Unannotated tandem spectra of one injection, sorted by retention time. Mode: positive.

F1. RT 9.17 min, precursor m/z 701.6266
> 30 %: m/z 184.076,384.332,401.357
5–30 %: m/z 117.090,355.303,356.304,385.334,400.331,402.361,417.350,563.519,665.609,666.608,667.602,681.597,699.477,699.986

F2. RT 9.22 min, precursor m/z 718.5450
> 30 %: m/z 577.526,578.531
5–30 %: m/z 265.259,575.513,576.518,579.535
≤ 5 %: m/z 95.088,109.102,135.118,239.240,282.282,308.299,313.273,331.212,339.292

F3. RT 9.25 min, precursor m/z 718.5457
> 30 %: m/z 577.526,578.529
5–30 %: m/z 265.259,575.511,576.513,579.534
≤ 5 %: m/z 95.086,109.103,135.118,149.134,239.239,282.280,308.299,313.277,339.291,505.342,577.417,580.537

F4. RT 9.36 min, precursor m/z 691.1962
> 30 %: m/z 549.497,689.524,691.201
5–30 %: m/z 299.070,550.493,551.507,552.519

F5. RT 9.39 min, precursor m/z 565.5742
> 30 %: m/z 282.284,310.314
5–30 %: m/z 281.298,283.285,299.310,300.312,309.330,311.320,327.340,565.569
≤ 5 %: m/z 328.344

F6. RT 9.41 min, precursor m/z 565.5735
> 30 %: m/z 282.284,310.315
5–30 %: m/z 281.299,283.285,299.308,300.314,309.331,311.317,312.321,327.341,328.345,565.577
≤ 5 %: m/z 282.229,310.263

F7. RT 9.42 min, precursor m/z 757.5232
> 30 %: m/z 757.527
5–30 %: m/z 755.454
≤ 5 %: m/z 563.392,601.518

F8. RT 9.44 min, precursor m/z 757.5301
> 30 %: m/z 757.527
5–30 %: m/z 117.094,601.522,755.465,755.551

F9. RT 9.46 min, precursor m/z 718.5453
> 30 %: m/z 577.526,578.528
5–30 %: m/z 95.087,239.240,265.258,339.295,575.511,576.510,579.530
≤ 5 %: m/z 97.102,135.118,149.134,266.259,282.282,308.294,313.275,577.442,580.536

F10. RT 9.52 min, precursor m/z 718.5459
> 30 %: m/z 577.524,578.528
5–30 %: m/z 109.103,239.241,265.256,282.284,313.276,575.514,576.518,579.537
≤ 5 %: m/z 95.086,123.117,135.120,137.132,247.248,308.303,339.298,580.545

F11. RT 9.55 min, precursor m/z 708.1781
> 30 %: m/z 708.180
5–30 %: m/z 73.048,225.053,299.065,300.068,301.062,355.074,356.079,357.072,373.113,563.509,564.505,565.526
≤ 5 %: m/z 223.069,226.068,358.057,359.034,360.041,361.023,381.385,432.091,566.538

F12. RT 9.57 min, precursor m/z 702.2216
> 30 %: m/z 223.065,299.064,355.073,356.075,359.034,371.104,384.332
5–30 %: m/z 149.043,184.077,224.064,225.047,285.012,300.062,357.072,360.034,361.027,373.089,401.358,429.092,430.094,563.511,698.956

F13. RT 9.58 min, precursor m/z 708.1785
> 30 %: m/z 708.178
5–30 %: m/z 169.055,184.077,223.066,300.060,355.074,356.070,357.070,563.518,564.516,565.526,566.524

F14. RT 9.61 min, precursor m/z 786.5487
> 30 %: m/z 786.546
≤ 5 %: m/z 186.128,621.428

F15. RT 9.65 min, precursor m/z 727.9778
> 30 %: m/z 727.979
5–30 %: m/z 591.538,704.474
≤ 5 %: m/z 149.049,184.076,309.278,311.303,587.556,649.413

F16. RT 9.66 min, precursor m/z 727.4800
> 30 %: m/z 727.477
5–30 %: m/z 87.046,591.542,724.604
≤ 5 %: m/z 284.269,704.463,704.967

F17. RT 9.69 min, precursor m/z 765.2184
> 30 %: m/z 765.219
5–30 %: m/z 108.086,117.093,164.010,300.063,355.074,356.072,357.072
≤ 5 %: m/z 89.061,137.112,157.119,175.142,223.067,283.266,299.069,358.078,362.033,371.112,372.112,415.039,762.515

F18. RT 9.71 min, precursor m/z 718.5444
> 30 %: m/z 577.524,578.529
5–30 %: m/z 239.240,308.302,339.296,575.509,579.537
≤ 5 %: m/z 83.087,85.103,95.087,109.103,113.133,153.130,265.257,282.285,309.286,313.274,417.250,576.503

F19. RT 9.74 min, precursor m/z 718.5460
> 30 %: m/z 577.524,578.527
5–30 %: m/z 109.102,265.254,282.282,283.265,339.295,575.512,577.463,579.535
≤ 5 %: m/z 121.102,123.118,137.134,308.302,313.274,576.516,580.543

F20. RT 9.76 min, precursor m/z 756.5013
> 30 %: m/z 756.501
5–30 %: m/z 733.999
≤ 5 %: m/z 591.386,734.498

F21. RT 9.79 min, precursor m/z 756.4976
> 30 %: m/z 756.500
5–30 %: m/z 733.495
≤ 5 %: m/z 311.294,475.290,734.001,734.489

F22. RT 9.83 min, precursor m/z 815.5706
> 30 %: m/z 815.568
5–30 %: m/z 355.072,813.562
≤ 5 %: m/z 311.294,621.418

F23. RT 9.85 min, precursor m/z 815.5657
> 30 %: m/z 815.567
5–30 %: m/z 186.126,311.296,312.298,355.070
≤ 5 %: m/z 157.105,505.348

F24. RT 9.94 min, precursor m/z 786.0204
> 30 %: m/z 786.021
5–30 %: m/z 311.301,475.291,762.519
≤ 5 %: m/z 184.072,533.334,763.014

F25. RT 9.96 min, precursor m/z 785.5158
> 30 %: m/z 785.518
5–30 %: m/z 311.296
≤ 5 %: m/z 87.048,312.293,417.244,591.368,762.514,763.007

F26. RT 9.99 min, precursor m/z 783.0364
> 30 %: m/z 87.047,283.266,311.300,533.329,763.021

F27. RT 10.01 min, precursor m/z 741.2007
> 30 %: m/z 149.047,167.058,239.098,299.064,300.063,359.032,415.038,603.539
5–30 %: m/z 221.087,225.043,281.052,301.067,341.028,344.978,355.076,356.075,360.034,361.034,416.039,429.096,604.546,605.550

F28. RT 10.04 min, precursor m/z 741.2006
> 30 %: m/z 167.057,299.066,359.033
5–30 %: m/z 149.049,225.046,239.096,240.099,281.053,300.065,301.064,311.298,344.979,355.072,360.033,361.032,415.043,416.038,417.045,429.095,431.091,503.111,603.541

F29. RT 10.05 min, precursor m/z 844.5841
> 30 %: m/z 311.297,844.587
5–30 %: m/z 283.270,312.299,313.302,505.337,841.158,841.245,842.175
≤ 5 %: m/z 215.152,447.298

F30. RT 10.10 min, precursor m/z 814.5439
> 30 %: m/z 814.539
5–30 %: m/z 311.297,312.298,812.052
≤ 5 %: m/z 157.125,177.120,200.120,475.281,533.343,534.340,591.375,649.416,707.455,791.535,811.552,812.556

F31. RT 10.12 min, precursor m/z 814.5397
> 30 %: m/z 814.541
5–30 %: m/z 311.297,312.302,417.247,791.537
≤ 5 %: m/z 87.043,89.058,133.085,157.126,203.127,359.032,359.210,475.285,533.333,591.374,649.428,707.455,708.474,792.040,811.550,812.054,812.565

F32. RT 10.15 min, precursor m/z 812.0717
> 30 %: m/z 311.296,312.302
5–30 %: m/z 87.047,283.264,311.249,533.340,591.376,792.048

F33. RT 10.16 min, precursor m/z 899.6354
> 30 %: m/z 311.298
5–30 %: m/z 133.086,309.274,312.300,814.548,815.043,815.538
≤ 5 %: m/z 87.045,89.061,177.115,283.267,313.303,331.181

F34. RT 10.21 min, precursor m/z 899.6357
> 30 %: m/z 311.297
5–30 %: m/z 133.088,177.113,312.302
≤ 5 %: m/z 89.063,243.126,283.258,287.153,313.309,331.177

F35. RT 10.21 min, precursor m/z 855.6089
> 30 %: m/z 311.297
5–30 %: m/z 108.085,117.090,133.085,175.135,177.115,312.302
≤ 5 %: m/z 115.077,137.108,157.124,283.260,367.272,375.205

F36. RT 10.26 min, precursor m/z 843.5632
> 30 %: m/z 843.560
5–30 %: m/z 311.296,475.292,533.335
≤ 5 %: m/z 81.070,133.088,200.124,229.142,309.278,312.299,417.242,534.331,591.371,649.424,650.429,707.466,765.510,820.550,823.549,840.055,841.066,841.555

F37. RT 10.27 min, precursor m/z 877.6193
> 30 %: m/z 311.296,874.111
5–30 %: m/z 89.062,133.086,177.114,312.301,873.609,874.612,875.113
≤ 5 %: m/z 283.268,299.064,309.276,311.251,375.208,419.233,875.616

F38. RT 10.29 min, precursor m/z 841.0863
> 30 %: m/z 311.297
5–30 %: m/z 87.045,133.081,157.123,176.140,215.168,264.179,283.266,287.186,309.280,359.210,417.248,475.291,533.337,591.378,650.417,707.470,824.565,839.536

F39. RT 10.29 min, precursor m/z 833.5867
> 30 %: m/z 311.298
5–30 %: m/z 133.085,283.272,312.300,417.246,475.293,533.331
≤ 5 %: m/z 87.045,115.077,117.089,137.063,145.088,157.126,175.134,177.115,200.123,359.205,591.373,649.415,708.457,765.502,823.546

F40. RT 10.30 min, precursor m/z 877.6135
> 30 %: m/z 311.297
5–30 %: m/z 133.087,283.264,312.301,313.299,873.609,874.109,874.608,875.111
≤ 5 %: m/z 89.059,97.105,177.116,255.213,255.231,331.180,875.610

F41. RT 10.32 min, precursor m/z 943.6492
> 30 %: m/z 311.297
5–30 %: m/z 133.088,255.233,283.267,312.301
≤ 5 %: m/z 89.062,177.111,227.203,256.234,309.279,313.304,375.204,855.579,856.078

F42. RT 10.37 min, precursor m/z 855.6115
> 30 %: m/z 311.296
5–30 %: m/z 89.062,133.087,155.075,227.203,255.235,256.238,283.267,312.299
≤ 5 %: m/z 87.045,177.114,287.153,355.069,419.224,853.260

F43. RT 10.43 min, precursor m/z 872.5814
> 30 %: m/z 311.299,872.582
5–30 %: m/z 200.124,255.233,283.263,309.281,312.301,533.327,591.375,649.416
≤ 5 %: m/z 133.087,177.114,227.204,284.269,417.247,475.291,707.442,765.502,766.496,823.555,870.105,870.577

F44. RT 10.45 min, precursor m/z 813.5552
> 30 %: m/z 255.232,283.265,311.297,355.072
5–30 %: m/z 133.086,149.046,155.074,167.055,177.115,227.202,239.098,256.237,284.266,285.012,299.062,312.300,356.078,359.029,373.082,415.041,811.550,812.055

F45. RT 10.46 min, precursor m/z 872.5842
> 30 %: m/z 872.580
5–30 %: m/z 133.089,255.234,283.266,309.281,311.299,417.249,533.333,591.376,791.518,870.568,871.064
≤ 5 %: m/z 157.121,200.124,227.201,312.297,475.288,649.413,707.456,765.501,853.024,870.062

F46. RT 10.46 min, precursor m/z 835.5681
> 30 %: m/z 255.236,283.266,311.297,833.565,834.068
5–30 %: m/z 89.059,113.061,133.089,175.099,227.201,256.237,284.269,309.280,312.298,313.300,375.205,463.257
≤ 5 %: m/z 131.067

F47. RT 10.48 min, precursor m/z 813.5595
> 30 %: m/z 239.097,255.233,283.265,299.064,311.297,355.074
5–30 %: m/z 133.087,167.058,225.045,227.203,228.204,256.239,284.269,285.014,312.301,356.075,357.070,359.034,375.207,415.043,811.556,812.051

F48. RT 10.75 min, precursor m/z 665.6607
> 30 %: m/z 381.386,383.403,647.649,648.651
5–30 %: m/z 117.141,364.363,365.363,366.379,382.388,384.400,495.264,551.333,649.666,665.656
≤ 5 %: m/z 100.113,283.259,386.337,663.467

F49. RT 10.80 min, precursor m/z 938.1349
> 30 %: m/z 283.266
5–30 %: m/z 133.086,255.234,284.269,311.296
≤ 5 %: m/z 89.061,117.090,177.112,285.271,309.282,935.594

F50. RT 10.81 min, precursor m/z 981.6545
> 30 %: m/z 283.265
5–30 %: m/z 133.086,177.114,255.236,284.268,309.281,311.295,981.641
≤ 5 %: m/z 89.059,285.274,312.299,419.228,893.598,979.655

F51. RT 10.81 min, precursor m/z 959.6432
> 30 %: m/z 283.265
5–30 %: m/z 133.087,255.232,284.269,309.284,311.298
≤ 5 %: m/z 89.059,177.114,239.238,285.272

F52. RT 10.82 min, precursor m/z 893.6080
> 30 %: m/z 283.265
5–30 %: m/z 133.087,284.270,311.295
≤ 5 %: m/z 117.093,177.114,255.234,481.266,891.579

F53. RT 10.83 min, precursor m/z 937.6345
> 30 %: m/z 283.266
5–30 %: m/z 133.086,177.114,255.234,284.269,311.295
≤ 5 %: m/z 89.061,285.273,309.281,936.120

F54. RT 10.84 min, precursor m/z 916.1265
> 30 %: m/z 283.266
5–30 %: m/z 133.086,177.114,284.269,311.296
≤ 5 %: m/z 89.060,117.090,255.234,287.154,309.279,331.176

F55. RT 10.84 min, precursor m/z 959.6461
> 30 %: m/z 283.265
5–30 %: m/z 133.087,177.114,255.234,284.270,309.280,311.297
≤ 5 %: m/z 89.061,239.241,569.313,957.143

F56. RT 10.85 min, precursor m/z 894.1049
> 30 %: m/z 283.265
5–30 %: m/z 133.087,255.235,284.269,311.297
≤ 5 %: m/z 177.113,239.236,285.269,312.299,375.205

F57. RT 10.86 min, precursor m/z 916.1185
> 30 %: m/z 283.266
5–30 %: m/z 133.086,177.113,284.269,311.297
≤ 5 %: m/z 89.059,255.236,285.272

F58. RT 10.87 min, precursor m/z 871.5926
> 30 %: m/z 283.265
5–30 %: m/z 133.086,255.234,284.269,311.299
≤ 5 %: m/z 89.061,177.115,285.274

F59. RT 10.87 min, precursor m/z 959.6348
> 30 %: m/z 283.265,959.625
5–30 %: m/z 133.087,177.114,284.269,309.278,311.297
≤ 5 %: m/z 89.061,255.235,310.285,525.288,957.152,957.648

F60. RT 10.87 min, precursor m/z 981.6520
> 30 %: m/z 283.266
5–30 %: m/z 133.087,177.116,255.233,284.270,309.282,311.299
≤ 5 %: m/z 89.062,221.137,285.270,310.285,312.299,525.297,894.091,979.130

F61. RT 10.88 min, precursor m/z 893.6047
> 30 %: m/z 283.265
5–30 %: m/z 133.087,255.235,284.269,311.295
≤ 5 %: m/z 89.060,177.115,239.240,285.272

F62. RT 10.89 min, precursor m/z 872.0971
> 30 %: m/z 283.265
5–30 %: m/z 133.087,255.234,284.269,311.297
≤ 5 %: m/z 89.060,177.112,285.273,312.299,375.206

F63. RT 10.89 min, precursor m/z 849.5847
> 30 %: m/z 283.265
5–30 %: m/z 133.087,255.233,284.270,311.298
≤ 5 %: m/z 89.061,177.114,285.268

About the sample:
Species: Leptospira
MS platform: maXis
Study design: Three Leptospira strains were grown in two media, a minimal medium and a medium with vitamin B12, to compare their metabolite profiles. Blanks and standard mixes were run alongside the cultures.
Run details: strain: Paris; medium: medium with vitamin B12; method: C18 LC-MS/MS positive mode, maXis
Project: Leptospira-media-test
MassIVE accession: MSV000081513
